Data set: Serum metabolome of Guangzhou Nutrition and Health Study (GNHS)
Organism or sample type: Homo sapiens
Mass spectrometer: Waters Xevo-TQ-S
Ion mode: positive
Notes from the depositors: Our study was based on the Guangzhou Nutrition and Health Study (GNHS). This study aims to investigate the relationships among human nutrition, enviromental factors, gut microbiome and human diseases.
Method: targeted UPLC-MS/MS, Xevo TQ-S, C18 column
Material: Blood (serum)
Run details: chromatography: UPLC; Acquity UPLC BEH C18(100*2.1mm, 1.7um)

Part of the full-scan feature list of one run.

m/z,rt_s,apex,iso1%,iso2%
342.200,128,6.5e3,-,-
131.900,133,2.0e4,-,-
520.100,134,4.3e3,-,-
376.100,134,1.6e5,-,-
342.200,139,5.7e3,-,-
131.900,142,1.8e4,-,-
267.100,143,1.2e4,-,-
273.100,145,8.0e3,-,-
339.200,150,2.3e3,-,-
267.100,155,1.2e4,-,-
131.900,156,2.1e4,-,-
376.100,157,3.4e3,-,-
325.100,160,8.6e3,-,-
267.100,162,7.1e3,-,-
342.200,162,3.1e6,-,-
339.200,163,3.7e7,-,-
273.100,163,7.3e3,-,-
131.900,165,1.4e5,-,-
325.100,166,8.3e3,-,-
273.100,172,9.6e3,-,-
342.200,173,1.3e4,-,-
273.100,178,5.1e3,-,-
